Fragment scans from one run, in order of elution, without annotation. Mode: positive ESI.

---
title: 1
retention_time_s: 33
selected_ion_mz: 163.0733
m_z: [163.076, 160.080, 157.019, 151.068, 145.982, 145.931, 131.034, 130.045, 122.094, 120.079, 117.059, 116.052, 111.082, 105.034, 105.007, 95.048, 78.041]
h: [100, 6, 6, 7, 4, 4, 7, 5, 5, 6, 7, 8, 7, 42, 7, 4, 7]

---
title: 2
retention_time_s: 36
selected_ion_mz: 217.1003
m_z: [217.104, 215.019, 206.092, 204.054, 197.994, 197.017, 195.015, 183.069, 179.006, 165.041, 147.030, 132.098, 131.003, 129.981, 105.034, 99.042, 97.087]
h: [100, 16, 4, 4, 3, 3, 3, 7, 3, 6, 3, 5, 3, 7, 19, 5, 6]

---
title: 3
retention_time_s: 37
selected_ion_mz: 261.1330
m_z: [243.136, 238.061, 237.064, 233.055, 209.080, 198.040, 192.150, 191.055, 183.135, 172.041, 163.030, 160.990, 155.999, 147.903, 105.069]
h: [100, 30, 29, 30, 49, 38, 33, 42, 23, 42, 26, 64, 28, 28, 48]

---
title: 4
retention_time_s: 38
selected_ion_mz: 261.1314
m_z: [261.129, 259.090, 255.026, 243.136, 241.077, 237.067, 233.097, 233.067, 233.002, 225.107, 219.068, 219.040, 217.138, 197.132, 182.050, 168.031, 165.061, 161.015, 151.032, 133.022, 105.032, 86.095]
h: [100, 7, 9, 19, 5, 6, 7, 11, 7, 10, 11, 12, 7, 15, 8, 9, 10, 7, 9, 9, 7, 13]

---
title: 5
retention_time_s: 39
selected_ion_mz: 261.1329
m_z: [257.020, 245.009, 243.135, 239.075, 237.059, 237.026, 233.069, 218.010, 216.145, 209.076, 207.053, 199.143, 198.153, 197.128, 197.006, 178.037, 168.063, 148.059, 146.121, 136.969, 122.107, 86.097]
h: [35, 14, 100, 14, 15, 19, 14, 12, 19, 26, 16, 15, 13, 45, 13, 17, 14, 16, 18, 14, 20, 18]

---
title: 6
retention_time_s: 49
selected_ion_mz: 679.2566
m_z: [666.816, 606.015, 574.126, 572.572, 547.113, 466.463, 462.754, 410.872, 368.877, 367.257, 367.142, 366.136, 365.137, 364.124, 339.120, 338.107, 337.108, 334.937, 331.061, 290.782, 243.090, 165.084]
h: [3, 3, 4, 2, 3, 3, 2, 2, 3, 3, 3, 30, 100, 2, 2, 19, 68, 2, 3, 2, 2, 2]

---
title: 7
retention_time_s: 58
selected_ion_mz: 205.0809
m_z: [205.083, 197.009, 196.073, 189.074, 188.072, 188.044, 188.015, 184.962, 177.039, 164.957, 159.091, 146.058, 145.050, 144.082, 143.109, 137.055, 132.084, 130.064, 118.063, 107.073, 106.036, 105.032]
h: [36, 7, 11, 15, 100, 17, 4, 8, 6, 6, 10, 73, 9, 11, 8, 9, 14, 4, 9, 7, 7, 26]

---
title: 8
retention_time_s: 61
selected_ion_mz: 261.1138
m_z: [256.960, 243.061, 234.152, 217.050, 209.030, 205.077, 199.065, 198.151, 196.076, 185.049, 180.091, 166.059, 162.081, 157.035, 147.859, 144.110, 143.087, 137.063, 132.111, 125.092, 106.040, 105.031]
h: [35, 30, 36, 30, 30, 34, 27, 30, 30, 32, 100, 27, 39, 38, 47, 73, 42, 26, 36, 30, 35, 32]

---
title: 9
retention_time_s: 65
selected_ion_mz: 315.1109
m_z: [303.302, 150.064, 149.059, 105.032]
h: [1, 11, 100, 11]

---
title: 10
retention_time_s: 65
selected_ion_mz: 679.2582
m_z: [630.994, 623.206, 563.117, 562.089, 548.567, 535.518, 533.236, 488.992, 480.064, 478.362, 368.958, 368.150, 367.880, 367.148, 366.139, 365.135, 348.916, 338.111, 337.104, 315.089, 253.100, 216.822]
h: [2, 2, 2, 2, 2, 2, 2, 3, 3, 2, 2, 2, 2, 5, 18, 100, 3, 7, 48, 2, 2, 2]

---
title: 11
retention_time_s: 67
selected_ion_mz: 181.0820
m_z: [181.083, 172.949, 170.960, 168.035, 163.931, 161.979, 159.969, 159.053, 157.974, 141.971, 137.056, 135.042, 131.967, 125.061, 123.042, 113.967, 111.079, 97.966, 95.972]
h: [100, 4, 4, 6, 7, 4, 25, 7, 9, 3, 4, 4, 7, 8, 4, 10, 7, 4, 3]

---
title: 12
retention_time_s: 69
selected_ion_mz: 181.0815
m_z: [181.085, 177.982, 176.976, 173.046, 171.063, 159.969, 159.949, 155.041, 154.944, 147.049, 141.956, 136.924, 131.974, 113.962, 111.967, 97.965, 80.048]
h: [100, 7, 6, 5, 6, 18, 5, 7, 6, 8, 10, 5, 6, 10, 6, 14, 7]

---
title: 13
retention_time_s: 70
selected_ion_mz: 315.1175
m_z: [150.063, 149.059, 106.037, 105.032, 102.090]
h: [13, 100, 1, 11, 1]

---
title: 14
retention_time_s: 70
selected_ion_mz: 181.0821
m_z: [181.083, 175.990, 165.087, 159.964, 157.972, 157.938, 151.032, 141.958, 136.959, 131.972, 121.102, 118.919, 113.965, 97.971]
h: [100, 6, 9, 14, 14, 7, 6, 15, 10, 13, 7, 8, 11, 6]

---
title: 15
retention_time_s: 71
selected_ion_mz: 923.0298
m_z: [923.016, 791.004, 789.989, 678.968, 677.977, 566.951, 565.962, 563.975, 454.928, 453.950, 453.915, 451.951, 433.943, 342.917, 341.931, 321.927, 319.934, 299.929, 250.911, 248.914, 247.934, 229.920]
h: [100, 8, 49, 9, 21, 6, 16, 6, 5, 14, 4, 7, 8, 6, 8, 15, 4, 8, 5, 5, 17, 7]

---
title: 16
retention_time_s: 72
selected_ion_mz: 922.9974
m_z: [923.010, 790.988, 789.987, 789.906, 678.970, 677.978, 655.981, 565.963, 545.958, 454.933, 453.943, 451.954, 342.918, 341.935, 339.937, 321.929, 319.930, 299.923, 247.930, 245.939, 229.925, 155.001]
h: [100, 6, 61, 6, 11, 46, 7, 18, 6, 9, 6, 7, 5, 12, 9, 12, 7, 5, 20, 9, 11, 5]

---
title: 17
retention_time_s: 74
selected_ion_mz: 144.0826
m_z: [144.081, 125.095, 122.007, 107.083, 86.066, 85.061, 84.958]
h: [100, 9, 5, 9, 7, 7, 8]

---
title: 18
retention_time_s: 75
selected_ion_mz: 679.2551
m_z: [622.016, 586.840, 488.988, 449.360, 403.970, 398.387, 367.138, 366.141, 365.136, 339.096, 338.108, 337.106, 306.941, 301.024, 251.725, 243.073, 233.082, 206.978, 173.897, 164.981, 139.040, 129.035]
h: [3, 2, 3, 2, 3, 3, 2, 33, 100, 3, 15, 75, 2, 3, 2, 2, 3, 4, 3, 2, 2, 4]

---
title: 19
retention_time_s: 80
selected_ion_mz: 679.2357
m_z: [600.505, 560.077, 485.166, 469.802, 468.562, 421.952, 412.067, 391.088, 366.141, 365.135, 365.090, 364.167, 362.129, 356.977, 338.110, 337.104, 300.939, 295.987, 287.964, 281.349, 243.103, 125.162]
h: [3, 2, 2, 3, 3, 3, 3, 3, 27, 100, 5, 3, 3, 3, 13, 43, 3, 3, 2, 3, 3, 3]

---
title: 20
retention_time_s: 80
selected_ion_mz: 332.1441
m_z: [332.147, 330.197, 328.843, 318.879, 315.123, 284.153, 277.083, 268.144, 267.061, 250.843, 231.017, 224.896, 181.986, 175.149, 150.063, 149.058, 149.024, 148.953, 143.108, 106.034, 105.033, 105.011]
h: [2, 2, 2, 2, 2, 2, 2, 2, 2, 2, 3, 2, 2, 2, 12, 100, 2, 3, 3, 2, 6, 3]

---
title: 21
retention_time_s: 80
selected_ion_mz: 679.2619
m_z: [545.996, 498.923, 490.022, 466.085, 437.210, 432.188, 389.102, 370.833, 367.161, 366.139, 365.885, 365.136, 365.037, 365.013, 338.111, 337.105, 332.966, 322.061, 318.758, 302.368, 292.953, 223.971]
h: [3, 3, 2, 3, 2, 3, 3, 2, 4, 30, 3, 100, 3, 2, 10, 68, 3, 2, 3, 3, 2, 2]

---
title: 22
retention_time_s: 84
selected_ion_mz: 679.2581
m_z: [586.448, 582.110, 562.503, 479.057, 477.037, 454.939, 446.023, 422.933, 422.482, 367.135, 366.138, 365.136, 365.068, 345.909, 343.064, 338.109, 337.105, 336.988, 322.893, 177.130, 163.075, 106.040]
h: [4, 3, 3, 3, 4, 3, 3, 3, 3, 4, 29, 100, 4, 4, 3, 13, 53, 3, 4, 3, 3, 3]

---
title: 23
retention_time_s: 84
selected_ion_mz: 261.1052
m_z: [261.109, 244.961, 233.078, 232.999, 230.282, 227.135, 202.911, 192.036, 173.077, 173.012, 158.903, 158.081, 155.106, 143.107]
h: [100, 6, 7, 6, 5, 5, 7, 9, 7, 9, 8, 6, 6, 6]

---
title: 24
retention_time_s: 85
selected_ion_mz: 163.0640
m_z: [153.956, 145.933, 145.102, 143.999, 140.998, 140.047, 139.047, 126.027, 123.043, 105.031]
h: [15, 18, 11, 13, 17, 18, 25, 17, 14, 100]

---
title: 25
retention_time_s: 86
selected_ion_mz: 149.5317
m_z: [146.028, 130.054, 127.053, 124.022, 116.031, 115.007, 107.037, 106.038, 105.032, 104.997, 99.002, 95.047, 89.057, 77.040]
h: [6, 12, 9, 8, 8, 10, 11, 7, 100, 11, 6, 13, 8, 8]

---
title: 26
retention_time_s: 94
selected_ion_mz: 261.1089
m_z: [261.109, 242.160, 241.047, 239.022, 237.946, 237.060, 227.222, 227.039, 203.998, 197.069, 179.072, 173.000, 166.062, 165.011, 164.010, 143.033, 123.078]
h: [100, 6, 9, 7, 7, 6, 7, 5, 4, 6, 8, 7, 10, 10, 8, 10, 7]

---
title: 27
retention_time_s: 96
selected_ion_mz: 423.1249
m_z: [379.198, 354.179, 348.105, 311.022, 292.090, 291.088, 291.032, 289.028, 263.103, 258.033, 241.096, 227.078, 225.111, 223.087, 180.037, 179.006, 165.056, 160.992, 147.046, 139.038, 123.043, 115.040]
h: [10, 7, 8, 7, 11, 100, 7, 8, 7, 7, 7, 8, 12, 21, 10, 8, 18, 10, 11, 46, 15, 8]

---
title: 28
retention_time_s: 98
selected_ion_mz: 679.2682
m_z: [623.027, 608.158, 488.064, 457.555, 447.505, 433.083, 384.996, 375.054, 366.139, 366.102, 365.136, 364.100, 338.104, 338.073, 337.104, 337.000, 334.983, 323.917, 311.968, 260.800, 234.914, 139.038]
h: [3, 3, 3, 3, 3, 3, 5, 3, 34, 7, 100, 3, 5, 3, 64, 6, 2, 2, 3, 2, 3, 3]

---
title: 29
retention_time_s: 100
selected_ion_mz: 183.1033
m_z: [183.101, 177.981, 165.089, 164.985, 160.034, 160.019, 159.969, 159.069, 157.148, 155.106, 143.958, 142.961, 141.960, 137.097, 126.062, 125.057, 123.078, 123.042, 116.003, 113.963, 97.968, 97.063]
h: [68, 6, 29, 7, 8, 10, 100, 6, 7, 7, 6, 7, 25, 19, 6, 13, 17, 7, 6, 21, 38, 6]

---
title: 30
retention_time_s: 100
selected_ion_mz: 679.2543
m_z: [586.487, 544.703, 443.019, 400.072, 377.070, 367.153, 366.140, 365.137, 365.041, 364.800, 363.121, 354.990, 338.106, 337.201, 337.107, 337.042, 292.254, 250.011, 248.216, 248.197, 189.086, 174.991]
h: [3, 3, 3, 3, 3, 8, 34, 100, 3, 3, 5, 3, 17, 4, 79, 6, 5, 3, 3, 3, 3, 3]

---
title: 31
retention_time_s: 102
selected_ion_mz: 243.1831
m_z: [243.185, 237.056, 236.953, 232.973, 225.029, 217.080, 214.038, 210.024, 201.004, 189.129, 170.962, 170.913, 167.108, 139.075, 133.005, 123.120, 123.104, 121.064, 105.035, 103.095, 102.090]
h: [100, 6, 6, 6, 5, 5, 7, 7, 7, 9, 8, 6, 7, 6, 12, 8, 8, 8, 9, 15, 41]

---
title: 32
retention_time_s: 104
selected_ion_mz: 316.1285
m_z: [279.241, 263.094, 150.062, 149.059, 143.067, 116.106, 106.034, 105.033, 102.092]
h: [1, 1, 14, 100, 1, 1, 1, 14, 2]

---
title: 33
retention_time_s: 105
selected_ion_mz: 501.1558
m_z: [501.157, 499.127, 379.084, 366.126, 350.197, 340.943, 340.813, 337.119, 337.089, 330.978, 328.080, 323.063, 312.016, 307.067, 302.938, 198.987, 163.038, 157.102, 139.036, 133.053, 130.116, 123.123]
h: [100, 14, 13, 7, 8, 10, 7, 9, 8, 7, 10, 7, 8, 6, 7, 7, 10, 7, 7, 7, 8, 10]

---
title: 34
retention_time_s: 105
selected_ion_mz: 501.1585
m_z: [501.155, 499.128, 475.000, 467.072, 403.760, 379.090, 373.049, 371.012, 361.085, 358.824, 343.100, 339.113, 337.097, 335.085, 334.018, 301.006, 261.098, 249.009, 185.107, 170.065, 169.049, 137.058]
h: [100, 30, 8, 8, 7, 12, 6, 7, 7, 7, 8, 12, 11, 12, 7, 8, 7, 12, 16, 12, 12, 8]

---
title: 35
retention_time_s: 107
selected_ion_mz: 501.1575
m_z: [501.157, 499.121, 498.777, 483.027, 424.287, 419.161, 385.078, 379.089, 361.088, 338.015, 323.085, 317.108, 315.117, 313.030, 293.071, 248.995, 212.074, 187.059, 182.115, 174.982, 137.061, 119.088]
h: [100, 15, 10, 9, 8, 7, 7, 8, 9, 8, 8, 12, 7, 9, 12, 12, 8, 7, 7, 7, 13, 8]

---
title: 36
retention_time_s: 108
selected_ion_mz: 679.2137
m_z: [653.357, 553.050, 503.698, 485.081, 417.114, 391.096, 376.019, 366.138, 365.135, 365.011, 364.948, 355.032, 338.106, 337.105, 337.067, 332.217, 321.107, 318.085, 306.978, 301.027, 185.087, 182.052]
h: [3, 3, 3, 4, 3, 4, 3, 27, 100, 3, 3, 3, 11, 60, 6, 3, 4, 3, 3, 3, 2, 3]

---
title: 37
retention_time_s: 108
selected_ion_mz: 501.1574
m_z: [501.152, 499.132, 495.941, 464.799, 448.103, 434.780, 398.241, 383.215, 379.090, 372.015, 365.078, 355.169, 341.941, 325.015, 320.915, 312.910, 292.093, 283.023, 264.983, 242.069, 163.042, 122.032]
h: [100, 12, 9, 7, 7, 8, 7, 8, 9, 11, 9, 10, 9, 9, 10, 13, 8, 7, 10, 10, 9, 11]

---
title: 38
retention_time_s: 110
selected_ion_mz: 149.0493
m_z: [106.038, 105.033, 104.009, 97.008, 78.998]
h: [5, 100, 4, 5, 6]

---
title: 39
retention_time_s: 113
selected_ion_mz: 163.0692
m_z: [143.035, 141.126, 140.060, 139.978, 135.076, 117.036, 116.953, 115.038, 107.049, 106.037, 105.034, 105.005, 103.037, 77.037]
h: [10, 10, 11, 11, 7, 9, 5, 9, 10, 7, 100, 7, 7, 7]

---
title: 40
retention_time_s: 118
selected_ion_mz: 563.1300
m_z: [563.125, 535.129, 517.121, 479.076, 373.102, 366.149, 365.131, 340.123, 337.096, 292.972, 279.040, 268.069, 251.127, 250.149, 247.018, 233.079, 226.115, 225.057, 215.013, 210.962, 201.000, 158.998]
h: [7, 15, 21, 8, 6, 7, 34, 6, 10, 8, 6, 7, 100, 8, 10, 6, 8, 6, 6, 8, 7, 7]

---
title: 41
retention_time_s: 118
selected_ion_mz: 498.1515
m_z: [498.153, 471.113, 393.043, 388.845, 369.115, 337.109, 332.051, 317.077, 301.055, 281.107, 259.064, 229.048, 223.054, 209.082, 197.085, 196.052, 194.055, 186.085, 185.080, 153.056, 143.013, 103.040]
h: [26, 6, 5, 5, 10, 10, 5, 5, 10, 8, 6, 6, 6, 8, 7, 7, 5, 9, 100, 11, 6, 5]

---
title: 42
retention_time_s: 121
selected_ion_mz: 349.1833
m_z: [349.184, 347.187, 322.127, 300.893, 273.048, 273.013, 266.920, 259.066, 211.059, 197.009, 187.131, 186.086, 185.083, 181.086, 170.057, 165.046, 163.071, 154.062, 153.129, 153.052, 149.058, 123.050]
h: [100, 3, 3, 3, 3, 3, 3, 3, 4, 3, 3, 9, 51, 5, 4, 3, 3, 6, 3, 10, 3, 3]

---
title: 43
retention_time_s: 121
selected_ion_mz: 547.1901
m_z: [517.125, 460.484, 436.228, 435.009, 416.122, 400.059, 373.133, 365.135, 339.113, 338.103, 337.106, 337.064, 259.963, 259.063, 234.087, 233.079, 191.001, 185.079, 161.064, 160.992, 149.060, 130.124]
h: [3, 3, 4, 3, 6, 3, 3, 7, 5, 18, 100, 4, 4, 4, 6, 15, 3, 3, 8, 6, 5, 3]

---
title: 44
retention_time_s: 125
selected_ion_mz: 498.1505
m_z: [498.153, 432.131, 403.095, 347.144, 337.103, 328.040, 317.128, 317.090, 281.102, 263.128, 252.096, 223.097, 209.081, 201.006, 197.080, 185.080, 182.058, 170.057, 154.059, 153.051, 133.046, 115.038]
h: [43, 7, 6, 7, 6, 7, 15, 13, 6, 6, 6, 7, 6, 6, 6, 100, 6, 17, 15, 24, 19, 7]

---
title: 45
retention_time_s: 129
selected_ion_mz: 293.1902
m_z: [293.188, 282.073, 269.207, 254.051, 253.018, 243.048, 242.125, 234.996, 226.024, 218.113, 202.110, 197.018, 193.138, 178.998, 175.069, 165.058, 144.109, 129.112, 123.115, 97.029, 81.075, 77.959]
h: [100, 9, 8, 7, 9, 7, 10, 7, 10, 10, 23, 17, 83, 14, 7, 7, 7, 7, 26, 9, 10, 7]

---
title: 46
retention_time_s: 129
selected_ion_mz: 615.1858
m_z: [551.661, 524.953, 517.172, 456.653, 434.061, 411.893, 399.080, 391.091, 348.998, 338.105, 337.106, 337.052, 312.833, 302.079, 301.070, 301.045, 271.043, 259.012, 248.032, 194.974, 165.061, 153.108]
h: [5, 5, 6, 5, 4, 4, 5, 4, 5, 26, 100, 8, 4, 4, 7, 10, 4, 5, 5, 4, 7, 7]

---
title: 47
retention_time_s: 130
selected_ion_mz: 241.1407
m_z: [241.140, 239.139, 239.090, 230.097, 223.133, 207.140, 207.062, 202.064, 195.110, 191.109, 177.040, 163.094, 160.943, 151.054, 149.092, 136.938, 135.076, 132.955, 112.081, 106.083, 105.037, 86.094]
h: [100, 7, 9, 8, 9, 8, 6, 10, 6, 8, 9, 9, 7, 9, 11, 7, 10, 13, 9, 9, 15, 10]

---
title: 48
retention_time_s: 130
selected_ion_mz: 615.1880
m_z: [554.458, 540.538, 534.208, 520.297, 507.615, 478.530, 412.075, 379.118, 375.085, 339.110, 338.112, 337.104, 337.043, 315.075, 302.076, 301.072, 291.978, 291.076, 264.022, 251.127, 215.022, 172.953]
h: [5, 5, 4, 5, 5, 4, 5, 5, 6, 8, 19, 100, 11, 8, 6, 20, 4, 5, 4, 8, 6, 4]

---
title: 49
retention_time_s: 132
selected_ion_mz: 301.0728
m_z: [301.071, 299.147, 296.876, 282.250, 267.120, 267.075, 265.113, 257.107, 247.075, 228.123, 226.024, 224.106, 217.090, 209.115, 202.109, 198.970, 193.142, 183.106, 181.034, 163.038, 151.044, 145.052]
h: [100, 9, 7, 5, 5, 5, 6, 6, 8, 5, 10, 5, 6, 5, 5, 6, 11, 6, 5, 6, 8, 5]

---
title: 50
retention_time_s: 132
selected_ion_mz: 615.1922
m_z: [585.537, 540.995, 497.987, 460.912, 427.064, 415.093, 376.705, 365.138, 342.118, 340.014, 339.107, 338.105, 337.103, 336.125, 305.106, 303.114, 301.113, 301.077, 298.955, 279.020, 209.173, 124.087]
h: [3, 3, 3, 3, 2, 3, 3, 5, 3, 3, 5, 13, 100, 3, 3, 3, 5, 12, 3, 2, 3, 3]

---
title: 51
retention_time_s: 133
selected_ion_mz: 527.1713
m_z: [527.176, 483.132, 465.178, 425.103, 413.136, 377.962, 338.104, 337.102, 316.158, 314.169, 301.075, 283.156, 281.132, 277.050, 268.912, 251.109, 215.064, 193.123, 175.030, 174.979, 165.131, 105.044]
h: [100, 12, 17, 21, 11, 13, 14, 21, 10, 10, 20, 10, 12, 11, 12, 15, 12, 10, 11, 10, 10, 12]

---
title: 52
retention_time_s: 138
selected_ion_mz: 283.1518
m_z: [283.150, 281.133, 276.106, 275.111, 265.143, 265.112, 264.971, 263.083, 262.117, 261.071, 255.079, 248.135, 240.194, 239.298, 224.071, 209.081, 202.111, 194.114, 157.025, 123.113, 102.053, 83.086]
h: [100, 10, 5, 5, 11, 5, 5, 5, 7, 5, 4, 5, 5, 5, 7, 5, 6, 6, 6, 5, 4, 5]

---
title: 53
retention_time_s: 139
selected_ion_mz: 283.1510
m_z: [283.151, 281.140, 265.142, 259.044, 252.072, 245.226, 239.006, 217.076, 215.019, 209.071, 202.108, 195.098, 190.043, 187.106, 178.995, 175.104, 150.055, 143.096, 141.089, 115.053, 111.118, 110.972]
h: [100, 15, 3, 4, 4, 3, 7, 3, 3, 6, 4, 3, 3, 4, 5, 3, 3, 4, 3, 3, 3, 4]

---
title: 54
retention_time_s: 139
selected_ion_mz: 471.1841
m_z: [471.184, 469.135, 455.399, 413.216, 400.159, 363.037, 337.103, 330.045, 323.118, 305.101, 283.148, 279.755, 262.112, 261.189, 261.106, 234.085, 196.062, 191.014, 181.046, 171.100, 164.134, 149.060]
h: [100, 10, 9, 10, 9, 10, 9, 11, 10, 11, 15, 11, 9, 12, 9, 33, 12, 10, 15, 11, 11, 10]

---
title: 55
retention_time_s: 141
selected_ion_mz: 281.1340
m_z: [281.135, 279.083, 266.925, 266.080, 265.271, 265.147, 258.914, 242.158, 229.951, 228.004, 215.023, 202.010, 195.051, 179.034, 175.120, 170.915, 155.079, 150.068, 133.058, 120.084, 105.032, 85.064]
h: [100, 15, 9, 12, 11, 21, 11, 12, 7, 7, 8, 8, 9, 8, 12, 8, 7, 9, 7, 10, 7, 8]

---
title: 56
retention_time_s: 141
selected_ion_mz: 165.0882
m_z: [165.087, 163.027, 147.083, 146.019, 143.997, 141.986, 136.953, 133.061, 120.078, 120.022, 118.943, 116.986, 106.037, 105.034, 102.967, 84.958]
h: [100, 18, 7, 4, 13, 9, 8, 4, 5, 5, 7, 6, 9, 4, 6, 16]

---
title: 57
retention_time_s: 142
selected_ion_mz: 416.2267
m_z: [416.230, 414.236, 414.162, 352.791, 349.108, 338.662, 327.092, 323.107, 320.108, 251.134, 242.139, 219.015, 216.126, 202.101, 199.065, 197.016, 162.140, 162.081, 159.066, 145.046, 123.118, 87.101]
h: [100, 10, 11, 8, 8, 11, 10, 8, 8, 8, 8, 10, 20, 27, 9, 9, 8, 9, 15, 20, 13, 8]

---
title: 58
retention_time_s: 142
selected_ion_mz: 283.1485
m_z: [281.131, 280.081, 265.141, 263.165, 230.159, 225.106, 221.045, 219.050, 207.118, 198.033, 185.068, 181.085, 175.037, 168.178, 167.071, 163.145, 161.013, 148.121, 141.051, 137.089, 131.090, 124.111]
h: [100, 41, 46, 41, 44, 45, 38, 42, 39, 54, 37, 48, 38, 37, 70, 38, 39, 42, 52, 63, 37, 41]

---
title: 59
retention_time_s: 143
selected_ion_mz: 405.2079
m_z: [405.212, 372.273, 368.661, 350.182, 347.161, 334.100, 317.079, 304.068, 297.034, 263.162, 239.061, 233.128, 227.178, 226.145, 223.023, 218.080, 214.082, 167.106, 140.070, 116.058, 106.028, 105.035]
h: [100, 22, 9, 12, 16, 12, 14, 9, 10, 9, 9, 9, 9, 8, 8, 8, 11, 11, 8, 8, 8, 8]

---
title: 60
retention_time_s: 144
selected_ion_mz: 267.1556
m_z: [267.156, 259.074, 256.807, 249.144, 249.110, 228.084, 224.061, 223.062, 203.055, 198.020, 195.053, 189.096, 187.027, 181.119, 162.053, 161.095, 152.067, 140.047, 138.066, 129.075, 118.073, 105.067]
h: [100, 3, 3, 6, 3, 4, 3, 3, 5, 3, 7, 4, 4, 3, 3, 3, 4, 4, 3, 4, 4, 3]

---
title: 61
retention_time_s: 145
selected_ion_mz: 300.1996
m_z: [300.200, 288.081, 284.173, 256.181, 253.146, 251.087, 216.122, 208.059, 206.146, 202.100, 194.141, 193.913, 193.139, 193.020, 163.074, 159.067, 145.048, 124.119, 123.115, 102.092, 95.046, 81.066]
h: [69, 5, 4, 4, 4, 5, 12, 4, 4, 17, 6, 4, 100, 5, 5, 4, 17, 7, 18, 43, 5, 4]

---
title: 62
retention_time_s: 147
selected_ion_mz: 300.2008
m_z: [300.197, 288.083, 281.140, 278.122, 273.298, 266.097, 264.758, 261.103, 255.101, 239.034, 225.158, 216.124, 206.145, 202.109, 193.140, 181.053, 167.090, 159.068, 159.034, 123.116, 102.090, 81.069]
h: [78, 9, 8, 8, 9, 8, 7, 8, 7, 7, 7, 11, 16, 31, 100, 12, 9, 13, 8, 24, 20, 19]

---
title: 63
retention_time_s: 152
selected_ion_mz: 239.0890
m_z: [239.089, 233.069, 229.119, 222.228, 219.990, 204.058, 185.129, 165.092, 165.053, 163.075, 163.054, 147.059, 135.039, 131.969, 125.090, 117.072, 116.995, 109.025, 108.078, 105.032, 80.949, 79.054]
h: [100, 3, 3, 2, 3, 4, 3, 7, 4, 16, 3, 4, 4, 3, 5, 3, 3, 3, 3, 10, 3, 3]

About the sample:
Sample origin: Homo sapiens
MS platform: maXis
Material: feces
Project: Danone fermentation study
